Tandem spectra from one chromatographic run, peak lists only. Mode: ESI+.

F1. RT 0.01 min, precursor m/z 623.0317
[623.0332, 939]
[558.0163, 375]
[541.0085, 131]
[540.0058, 999]
[478.9865, 52]
[477.9891, 405]
[475.9949, 262]
[457.9826, 78]
[455.9865, 232]
[415.9713, 151]
[413.9752, 159]
[393.9694, 237]
[351.9606, 99]
[333.9485, 56]
[331.9547, 134]
[290.9256, 52]
[289.9407, 75]
[269.9388, 59]

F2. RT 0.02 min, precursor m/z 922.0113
[922.0197, 999]
[789.9810, 31]
[677.9759, 29]
[567.5062, 18]
[565.9426, 19]

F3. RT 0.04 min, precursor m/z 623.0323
[623.0317, 844]
[559.0186, 49]
[558.0178, 294]
[541.0099, 135]
[540.0053, 999]
[478.9943, 64]
[477.9906, 367]
[475.9955, 247]
[457.9846, 83]
[455.9871, 178]
[415.9690, 139]
[413.9793, 137]
[393.9704, 234]
[353.9561, 50]
[351.9567, 95]
[331.9533, 107]
[289.9424, 90]
[269.9375, 48]

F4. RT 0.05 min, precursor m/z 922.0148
[922.0113, 999]
[790.0065, 43]
[786.7979, 17]
[648.2760, 15]
[379.4196, 17]

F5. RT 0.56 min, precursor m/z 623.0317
[623.0327, 852]
[558.0195, 337]
[541.0061, 121]
[540.0053, 999]
[477.9907, 398]
[475.9939, 228]
[457.9815, 63]
[455.9884, 203]
[415.9693, 123]
[413.9750, 139]
[395.9655, 57]
[393.9695, 234]
[353.9594, 60]
[351.9596, 96]
[331.9541, 131]
[291.9389, 61]
[290.9287, 56]
[289.9422, 88]

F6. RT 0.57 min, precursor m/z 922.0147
[922.0110, 999]
[790.0027, 37]
[678.9941, 21]
[677.9866, 32]
[565.9589, 24]
[319.0492, 14]
[157.0834, 14]

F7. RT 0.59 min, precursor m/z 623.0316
[623.0330, 844]
[558.0189, 327]
[541.0106, 145]
[540.0066, 999]
[478.9867, 52]
[477.9894, 393]
[475.9947, 222]
[457.9831, 64]
[455.9878, 219]
[415.9689, 150]
[413.9758, 161]
[395.9671, 47]
[393.9691, 238]
[353.9531, 53]
[351.9595, 100]
[331.9541, 115]
[289.9435, 79]
[269.9356, 53]

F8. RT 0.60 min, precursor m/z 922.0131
[922.0134, 999]
[789.9897, 17]
[677.9957, 20]
[630.9554, 15]
[565.9545, 18]

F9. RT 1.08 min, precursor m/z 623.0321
[623.0311, 952]
[559.0237, 53]
[558.0151, 347]
[541.0057, 128]
[540.0070, 999]
[478.9853, 61]
[477.9894, 400]
[475.9958, 259]
[457.9839, 75]
[455.9836, 181]
[415.9720, 125]
[413.9770, 175]
[393.9706, 228]
[373.9626, 49]
[353.9556, 56]
[351.9594, 91]
[331.9519, 131]
[289.9417, 75]

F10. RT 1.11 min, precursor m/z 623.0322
[623.0309, 988]
[558.0173, 345]
[541.0081, 141]
[540.0063, 999]
[478.9923, 66]
[477.9872, 399]
[475.9931, 286]
[457.9798, 68]
[455.9860, 224]
[415.9714, 141]
[413.9769, 189]
[393.9700, 250]
[351.9585, 88]
[331.9521, 154]
[329.9572, 71]
[291.9389, 63]
[289.9446, 83]
[269.9372, 60]

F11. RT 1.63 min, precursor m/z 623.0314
[623.0306, 836]
[558.0145, 339]
[541.0057, 116]
[540.0061, 999]
[477.9888, 368]
[475.9922, 225]
[457.9786, 65]
[455.9861, 196]
[415.9711, 141]
[413.9767, 143]
[411.9805, 45]
[393.9699, 235]
[373.9606, 55]
[353.9529, 54]
[351.9589, 104]
[331.9538, 122]
[311.9515, 49]
[289.9419, 65]

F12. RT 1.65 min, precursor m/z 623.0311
[623.0316, 911]
[558.0153, 366]
[541.0084, 136]
[540.0060, 999]
[478.9937, 52]
[477.9859, 451]
[475.9926, 231]
[457.9875, 65]
[455.9834, 202]
[415.9718, 169]
[413.9767, 171]
[393.9701, 261]
[353.9574, 60]
[351.9590, 124]
[331.9506, 111]
[289.9422, 81]
[287.9488, 69]
[125.9908, 52]

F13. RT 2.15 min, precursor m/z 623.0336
[623.0308, 812]
[558.0164, 333]
[541.0067, 104]
[540.0067, 999]
[477.9891, 365]
[475.9921, 231]
[457.9791, 56]
[455.9872, 262]
[415.9704, 125]
[413.9762, 160]
[393.9689, 224]
[353.9544, 53]
[351.9627, 109]
[333.9492, 54]
[331.9552, 137]
[289.9411, 75]
[287.9483, 58]
[269.9366, 73]

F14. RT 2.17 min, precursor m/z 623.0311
[623.0316, 854]
[558.0163, 332]
[541.0071, 115]
[540.0064, 999]
[478.9808, 56]
[477.9903, 371]
[475.9937, 243]
[457.9801, 59]
[455.9868, 230]
[415.9709, 136]
[413.9756, 178]
[395.9677, 54]
[393.9697, 238]
[351.9601, 97]
[331.9515, 111]
[329.9599, 57]
[289.9430, 95]
[287.9487, 57]

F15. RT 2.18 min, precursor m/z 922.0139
[922.0129, 999]
[790.9921, 13]
[789.9802, 20]
[678.9580, 14]
[677.9963, 25]
[483.0068, 15]
[435.0559, 13]
[318.9825, 17]
[224.0600, 15]
[159.0672, 15]

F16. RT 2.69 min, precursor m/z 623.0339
[623.0349, 900]
[558.0177, 330]
[541.0069, 110]
[540.0054, 999]
[478.9824, 58]
[477.9891, 434]
[475.9930, 245]
[457.9865, 72]
[455.9884, 210]
[415.9716, 130]
[413.9796, 149]
[393.9721, 256]
[353.9530, 57]
[351.9584, 101]
[331.9543, 139]
[329.9569, 56]
[311.9450, 54]
[289.9447, 83]

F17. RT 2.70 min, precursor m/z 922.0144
[922.0169, 999]
[831.2022, 16]
[789.9953, 28]
[789.9440, 23]
[644.0137, 28]
[525.0651, 19]
[359.9950, 15]
[303.0486, 59]
[302.0728, 74]
[301.0709, 580]
[301.0079, 44]
[226.0250, 34]

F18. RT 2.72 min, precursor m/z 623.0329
[623.0339, 839]
[558.0200, 333]
[541.0046, 121]
[540.0068, 999]
[478.9860, 47]
[477.9899, 379]
[475.9971, 229]
[457.9842, 62]
[455.9888, 196]
[415.9710, 125]
[413.9759, 163]
[395.9623, 52]
[393.9713, 257]
[353.9589, 58]
[351.9566, 87]
[331.9549, 133]
[289.9433, 71]
[269.9392, 44]

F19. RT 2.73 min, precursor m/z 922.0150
[922.0160, 999]
[789.9972, 24]
[677.9810, 17]
[303.0734, 22]
[302.0699, 45]
[301.0708, 191]
[301.0116, 15]
[286.1148, 15]

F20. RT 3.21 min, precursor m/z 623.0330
[623.0306, 855]
[559.0201, 53]
[558.0157, 331]
[541.0048, 141]
[540.0055, 999]
[477.9920, 393]
[475.9907, 234]
[457.9830, 76]
[455.9866, 223]
[415.9716, 143]
[413.9735, 151]
[395.9708, 49]
[393.9716, 246]
[351.9612, 121]
[331.9525, 129]
[291.9410, 50]
[289.9452, 77]
[287.9475, 56]

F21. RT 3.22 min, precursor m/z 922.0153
[922.0124, 999]
[789.9701, 30]
[677.9627, 18]
[373.9251, 19]
[365.0315, 20]
[301.1309, 21]
[215.0158, 23]

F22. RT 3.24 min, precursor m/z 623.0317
[623.0312, 953]
[558.0162, 331]
[541.0081, 122]
[540.0052, 999]
[477.9880, 369]
[475.9924, 216]
[457.9836, 53]
[455.9875, 203]
[415.9692, 148]
[413.9762, 145]
[395.9613, 64]
[393.9713, 216]
[351.9561, 69]
[331.9518, 112]
[290.9284, 55]
[289.9453, 67]
[287.9486, 50]
[125.9914, 54]

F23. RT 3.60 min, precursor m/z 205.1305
[200.0452, 102]
[199.9911, 53]
[199.0392, 999]
[171.0412, 269]
[163.0275, 50]
[161.0256, 50]
[147.0588, 72]
[143.0507, 75]
[115.0543, 149]

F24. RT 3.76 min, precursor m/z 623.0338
[623.0312, 888]
[558.0145, 340]
[541.0082, 133]
[540.0049, 999]
[478.9920, 56]
[477.9876, 380]
[475.9939, 262]
[457.9835, 79]
[455.9855, 216]
[415.9710, 166]
[413.9751, 148]
[393.9719, 231]
[353.9513, 50]
[351.9626, 104]
[331.9549, 120]
[289.9439, 59]
[287.9465, 50]
[269.9400, 50]

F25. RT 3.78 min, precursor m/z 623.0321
[623.0308, 852]
[558.0175, 370]
[541.0086, 113]
[540.0066, 999]
[478.9861, 59]
[477.9880, 403]
[475.9916, 237]
[457.9827, 76]
[455.9890, 195]
[415.9720, 140]
[413.9762, 163]
[393.9698, 251]
[373.9622, 53]
[353.9553, 58]
[351.9601, 101]
[331.9534, 156]
[289.9425, 95]
[287.9491, 53]

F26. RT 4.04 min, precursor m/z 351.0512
[305.1237, 29]
[294.1788, 26]
[273.1028, 26]
[273.0770, 34]
[272.0732, 51]
[271.0943, 164]
[271.0634, 334]
[253.0851, 36]
[247.9379, 31]
[229.0851, 37]
[175.1499, 26]
[168.0358, 143]
[167.0342, 999]
[166.9940, 39]
[131.0489, 68]
[128.1302, 30]
[123.0406, 30]
[103.0491, 34]

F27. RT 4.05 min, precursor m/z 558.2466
[558.2494, 999]
[556.2048, 55]
[553.2263, 45]
[552.2473, 27]
[524.1832, 32]
[522.2224, 53]
[520.1905, 27]
[504.2227, 38]
[396.1113, 28]
[390.9664, 30]
[378.1376, 35]
[335.2378, 37]
[320.2414, 28]

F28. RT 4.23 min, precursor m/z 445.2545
[445.2550, 999]
[443.2042, 33]
[371.2457, 34]
[351.2349, 38]
[333.2149, 29]
[328.2257, 32]
[311.1711, 31]
[305.9589, 29]
[304.1710, 28]
[303.0408, 28]
[297.9882, 28]
[287.2104, 42]
[199.1541, 37]
[188.1503, 32]
[171.1109, 30]
[151.1185, 29]
[135.1100, 33]
[133.0984, 32]

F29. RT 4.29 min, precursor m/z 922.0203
[790.0281, 348]
[789.9828, 416]
[678.9578, 338]
[677.9935, 341]
[560.2589, 615]
[554.2435, 515]
[539.2976, 388]
[538.2870, 870]
[520.2510, 348]
[502.2546, 359]
[480.2733, 416]
[464.2858, 523]
[462.2628, 814]
[462.2207, 345]
[387.2453, 640]
[369.2474, 999]
[351.2357, 831]
[337.2556, 355]

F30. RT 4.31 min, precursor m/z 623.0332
[623.0323, 999]
[558.0165, 348]
[541.0107, 135]
[540.0057, 945]
[478.9850, 45]
[477.9885, 376]
[475.9938, 227]
[457.9828, 67]
[455.9879, 202]
[415.9721, 146]
[413.9775, 135]
[395.9688, 45]
[393.9702, 208]
[373.9583, 45]
[351.9580, 93]
[331.9521, 127]
[289.9430, 78]
[287.9490, 42]

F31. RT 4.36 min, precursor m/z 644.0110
[576.2275, 49]
[574.2362, 48]
[573.2842, 67]
[573.2064, 53]
[572.2559, 109]
[560.2275, 61]
[557.2216, 50]
[555.2661, 168]
[554.2448, 999]
[554.1373, 55]
[536.2580, 58]
[477.1974, 64]
[463.2346, 59]
[462.2499, 59]
[447.2725, 68]
[168.0885, 55]
[133.0628, 45]
[132.1582, 65]

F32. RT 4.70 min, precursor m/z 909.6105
[467.3186, 63]
[439.3222, 72]
[390.2635, 59]
[389.2666, 218]
[372.2614, 83]
[371.2554, 319]
[369.2379, 41]
[355.2565, 42]
[354.2471, 199]
[353.2465, 999]
[336.2420, 35]
[335.2368, 215]
[317.2269, 75]
[271.1654, 165]
[253.1637, 48]
[245.1536, 104]
[205.1582, 65]
[177.1623, 36]

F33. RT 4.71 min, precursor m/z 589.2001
[589.2003, 999]
[575.1863, 7]
[574.1745, 11]
[571.2027, 10]
[545.1332, 6]
[517.1687, 12]
[516.1677, 24]
[515.1682, 14]
[502.1473, 17]
[501.1478, 77]
[489.1811, 25]
[488.1711, 81]
[487.1302, 126]
[487.0280, 6]

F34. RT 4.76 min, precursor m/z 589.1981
[589.2037, 999]
[560.3173, 34]
[559.3290, 54]
[502.1718, 45]
[501.1472, 62]
[489.1797, 34]
[488.1469, 61]
[487.9876, 34]
[487.2178, 37]
[487.1355, 125]
[481.2413, 57]
[365.1400, 47]
[263.0225, 36]
[110.0892, 38]

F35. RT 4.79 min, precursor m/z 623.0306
[623.0315, 867]
[558.0161, 366]
[541.0054, 111]
[540.0057, 999]
[478.9850, 52]
[477.9891, 465]
[475.9951, 265]
[457.9805, 72]
[455.9871, 199]
[415.9699, 126]
[413.9795, 173]
[395.9623, 49]
[393.9701, 242]
[353.9559, 54]
[351.9578, 84]
[331.9532, 105]
[289.9466, 102]
[125.9905, 58]

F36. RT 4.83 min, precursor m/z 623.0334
[623.0321, 999]
[558.0158, 323]
[541.0039, 89]
[540.0055, 927]
[478.9829, 70]
[477.9852, 320]
[475.9968, 232]
[457.9839, 55]
[455.9864, 223]
[415.9709, 139]
[413.9767, 168]
[395.9733, 48]
[393.9703, 218]
[353.9553, 45]
[351.9602, 59]
[349.9556, 41]
[331.9521, 105]
[289.9431, 71]

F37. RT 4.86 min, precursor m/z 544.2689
[544.2717, 999]
[481.2083, 60]
[289.9235, 55]
[225.1731, 93]
[187.1430, 78]
[173.1380, 90]
[154.1248, 60]
[122.0950, 74]

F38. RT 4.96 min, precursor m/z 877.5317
[421.2482, 120]
[404.2490, 272]
[403.2458, 593]
[387.2472, 75]
[386.2446, 209]
[385.2368, 999]
[376.2575, 90]
[375.2502, 390]
[375.2079, 98]
[368.2324, 107]
[367.2259, 309]
[358.2255, 77]
[357.2370, 212]
[349.2163, 133]
[340.2150, 67]
[339.2343, 202]
[339.2002, 89]
[321.2224, 86]

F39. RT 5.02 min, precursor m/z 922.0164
[922.0187, 999]
[711.9182, 34]
[698.7601, 29]
[506.3016, 51]
[494.2864, 67]
[474.2919, 40]
[473.3006, 127]
[473.2277, 35]
[472.3018, 539]
[423.0131, 40]
[390.9662, 30]
[369.2382, 29]
[307.0987, 33]
[301.1492, 47]
[272.0819, 28]
[145.0796, 29]

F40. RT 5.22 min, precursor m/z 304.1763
[302.3029, 999]
[302.2287, 72]
[284.2940, 191]
[270.1356, 42]
[258.2302, 41]
[247.0780, 52]
[217.2071, 45]
[209.9595, 44]
[165.1266, 42]
[162.1416, 60]
[149.0623, 41]
[106.0899, 101]
[106.0701, 50]

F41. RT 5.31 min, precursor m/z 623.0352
[623.0323, 763]
[558.0187, 243]
[541.0103, 121]
[540.0060, 999]
[478.9879, 54]
[477.9890, 395]
[475.9937, 240]
[457.9789, 60]
[455.9840, 197]
[415.9727, 158]
[413.9790, 161]
[393.9702, 234]
[353.9546, 75]
[351.9622, 92]
[333.9496, 51]
[331.9525, 93]
[290.9258, 65]
[289.9450, 70]

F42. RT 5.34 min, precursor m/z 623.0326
[623.0302, 985]
[558.0170, 400]
[541.0050, 108]
[540.0051, 999]
[477.9891, 481]
[475.9921, 254]
[457.9790, 82]
[455.9850, 217]
[415.9722, 212]
[413.9784, 181]
[393.9670, 257]
[351.9590, 100]
[331.9532, 156]
[291.9345, 66]
[290.9200, 55]
[289.9443, 96]
[287.9489, 60]
[269.9360, 68]

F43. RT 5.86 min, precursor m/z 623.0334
[623.0317, 961]
[558.0173, 358]
[541.0073, 124]
[540.0059, 999]
[477.9897, 456]
[475.9913, 260]
[457.9800, 64]
[455.9873, 179]
[415.9702, 219]
[413.9773, 168]
[393.9683, 233]
[351.9539, 103]
[331.9522, 97]
[290.9281, 63]
[289.9411, 71]
[287.9505, 56]
[269.9382, 56]
[267.9407, 57]

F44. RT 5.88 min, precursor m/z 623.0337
[623.0306, 931]
[558.0170, 355]
[541.0117, 147]
[540.0057, 999]
[478.9828, 56]
[477.9882, 375]
[475.9937, 265]
[457.9797, 62]
[455.9881, 255]
[415.9715, 139]
[413.9716, 155]
[393.9689, 222]
[373.9610, 62]
[351.9594, 91]
[333.9489, 62]
[331.9540, 139]
[291.9416, 68]
[289.9459, 90]

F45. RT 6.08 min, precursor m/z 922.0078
[922.0128, 999]
[677.9816, 102]
[589.0720, 44]
[565.9436, 50]
[501.3275, 49]
[337.2799, 45]
[301.1650, 64]
[230.9354, 50]
[161.0183, 47]

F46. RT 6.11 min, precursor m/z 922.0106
[922.0234, 999]
[684.1603, 52]
[504.8759, 67]
[482.2740, 59]
[307.1275, 60]
[247.0168, 52]
[184.0686, 93]
[174.9995, 55]
[130.0875, 56]

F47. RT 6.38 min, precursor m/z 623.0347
[623.0334, 967]
[559.0270, 65]
[558.0172, 294]
[541.0082, 109]
[540.0063, 999]
[477.9890, 409]
[475.9887, 213]
[457.9842, 75]
[455.9842, 180]
[415.9706, 165]
[413.9766, 154]
[395.9727, 56]
[393.9700, 231]
[353.9485, 61]
[351.9611, 64]
[331.9500, 120]
[329.9574, 56]
[289.9395, 88]

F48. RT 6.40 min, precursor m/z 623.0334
[623.0316, 832]
[558.0161, 350]
[541.0126, 100]
[540.0046, 999]
[478.9846, 70]
[477.9886, 476]
[475.9941, 200]
[455.9848, 217]
[415.9708, 123]
[413.9753, 165]
[393.9701, 232]
[353.9564, 57]
[351.9611, 135]
[333.9567, 64]
[331.9533, 134]
[291.9406, 56]
[290.9187, 62]
[289.9439, 81]

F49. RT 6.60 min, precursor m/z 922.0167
[922.0196, 999]
[666.6343, 46]
[645.0354, 54]
[638.8301, 49]
[319.1320, 41]
[318.2317, 41]
[302.1283, 77]
[301.1467, 246]
[200.9451, 45]
[135.0046, 49]

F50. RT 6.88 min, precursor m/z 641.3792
[641.3848, 999]
[639.2731, 72]
[598.3980, 60]
[597.3977, 69]
[597.3615, 64]
[596.2554, 53]
[489.1262, 54]
[438.7794, 49]
[334.2428, 98]
[333.2149, 102]
[188.0369, 74]
[187.0364, 637]
[187.0055, 70]
[186.9889, 56]
[184.0751, 88]
[135.0023, 50]
[105.0556, 53]

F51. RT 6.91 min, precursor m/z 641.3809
[641.3843, 999]
[639.3687, 72]
[597.3797, 113]
[582.2427, 59]
[579.2612, 67]
[519.2452, 63]
[478.3672, 69]
[477.3484, 61]
[440.2429, 58]
[333.2387, 56]
[329.1707, 58]
[264.2683, 68]
[244.9866, 73]
[205.0567, 61]
[188.0324, 71]
[187.0388, 776]
[186.9948, 66]
[140.1305, 70]

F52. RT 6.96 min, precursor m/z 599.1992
[599.1970, 599]
[574.2068, 246]
[573.2031, 484]
[573.1262, 128]
[572.1846, 344]
[571.2068, 999]
[571.1020, 93]
[570.1587, 374]
[553.1827, 132]
[501.1810, 148]
[501.1477, 107]
[500.1790, 182]
[499.1766, 469]
[497.1198, 111]
[486.1581, 107]
[484.1637, 139]
[470.1378, 229]
[469.1408, 211]

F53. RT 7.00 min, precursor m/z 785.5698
[335.2566, 20]
[333.2330, 40]
[332.2265, 211]
[331.2224, 999]
[184.0724, 143]

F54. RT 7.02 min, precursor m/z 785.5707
[335.2539, 24]
[333.2305, 41]
[332.2241, 191]
[331.2215, 999]
[184.0741, 172]

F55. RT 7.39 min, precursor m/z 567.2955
[567.2958, 999]
[539.3173, 80]
[539.2504, 44]
[536.2767, 89]
[535.2568, 47]
[524.2862, 44]
[523.2559, 150]
[523.2062, 45]
[522.2637, 194]
[522.1700, 54]
[521.2828, 40]
[508.2952, 60]
[467.2600, 44]
[450.2202, 98]
[449.1949, 79]
[436.2155, 38]
[184.0640, 42]
[158.9695, 59]

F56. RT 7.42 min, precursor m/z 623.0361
[623.0309, 870]
[558.0219, 426]
[541.0056, 146]
[540.0067, 999]
[478.9841, 79]
[477.9888, 514]
[475.9923, 335]
[455.9884, 220]
[415.9727, 169]
[413.9731, 190]
[395.9539, 84]
[393.9698, 197]
[353.9595, 80]
[351.9512, 117]
[331.9483, 134]
[309.9521, 67]
[291.9439, 83]
[289.9440, 85]

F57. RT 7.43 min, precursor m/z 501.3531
[501.3482, 999]
[463.3176, 115]
[226.9530, 68]
[158.9742, 51]

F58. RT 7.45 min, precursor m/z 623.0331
[623.0284, 716]
[558.0172, 299]
[541.0095, 138]
[540.0051, 999]
[477.9899, 394]
[475.9951, 205]
[457.9825, 79]
[455.9844, 166]
[415.9718, 113]
[413.9732, 127]
[393.9697, 209]
[373.9553, 65]
[351.9645, 70]
[333.9477, 78]
[331.9533, 112]
[290.9276, 58]
[289.9382, 83]
[287.9455, 72]

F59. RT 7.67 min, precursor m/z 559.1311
[559.1304, 999]
[543.1260, 12]
[485.1175, 14]
[286.0148, 13]
[227.0401, 16]
[226.9475, 14]
[225.0699, 14]
[223.0690, 14]
[216.9126, 15]
[158.9647, 16]

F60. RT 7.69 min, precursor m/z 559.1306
[559.1302, 999]
[346.9795, 14]
[223.0584, 19]
[203.0578, 14]
[123.0462, 13]

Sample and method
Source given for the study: animalia
MS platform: maXis
Preparation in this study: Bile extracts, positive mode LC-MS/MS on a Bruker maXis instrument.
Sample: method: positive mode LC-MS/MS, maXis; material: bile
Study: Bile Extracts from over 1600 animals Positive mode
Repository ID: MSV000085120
